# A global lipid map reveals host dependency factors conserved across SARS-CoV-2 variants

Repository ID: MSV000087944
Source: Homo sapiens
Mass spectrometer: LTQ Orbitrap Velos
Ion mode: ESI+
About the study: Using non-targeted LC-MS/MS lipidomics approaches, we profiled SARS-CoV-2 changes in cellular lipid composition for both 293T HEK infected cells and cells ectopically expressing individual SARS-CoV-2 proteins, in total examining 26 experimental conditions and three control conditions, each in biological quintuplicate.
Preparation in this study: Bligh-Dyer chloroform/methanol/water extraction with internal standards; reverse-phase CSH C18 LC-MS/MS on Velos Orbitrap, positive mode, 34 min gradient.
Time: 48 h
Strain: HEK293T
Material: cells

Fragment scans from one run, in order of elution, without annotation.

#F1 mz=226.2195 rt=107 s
strong (>30%): 209.153 208.203 192.786 167.209 150.162 136.171 124.022
medium (5-30%): 168.186 164.163 154.162 111.144 98.030

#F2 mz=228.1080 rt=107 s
strong (>30%): 228.106
weak (<5%): 163.966 120.063

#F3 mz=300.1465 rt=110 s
strong (>30%): 283.270 282.279 268.285
medium (5-30%): 254.126 239.169 229.161 88.124

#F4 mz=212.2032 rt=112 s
strong (>30%): 195.211 194.152 86.102
medium (5-30%): 178.096 177.014 126.092 123.046

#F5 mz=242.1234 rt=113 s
strong (>30%): 225.115 224.264 179.120 104.052
medium (5-30%): 207.265 168.111 167.091 144.135 81.047

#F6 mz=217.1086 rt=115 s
strong (>30%): 199.196 173.201 155.175
medium (5-30%): 129.088 111.092

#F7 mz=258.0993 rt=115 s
strong (>30%): 258.097
weak (<5%): 177.086 142.159 97.107

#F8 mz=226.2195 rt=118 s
strong (>30%): 180.138 150.060 100.082
medium (5-30%): 209.034 182.189 167.177 166.169 152.152

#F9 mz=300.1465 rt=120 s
strong (>30%): 283.303 268.309
medium (5-30%): 282.226 269.307 244.220 240.266 109.023
weak (<5%): 111.108

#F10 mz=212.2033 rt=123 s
strong (>30%): 195.172 179.100 176.137 166.122 153.150 136.129
medium (5-30%): 194.157 140.120 138.149 59.077
weak (<5%): 149.129

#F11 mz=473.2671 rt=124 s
strong (>30%): 456.343 455.205 425.355 415.389 413.027 404.874 390.993 387.817 385.102 361.206 314.773 305.291 253.085
medium (5-30%): 428.891

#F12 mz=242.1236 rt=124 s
strong (>30%): 225.188
medium (5-30%): 207.203 198.846 182.183 157.130 135.995
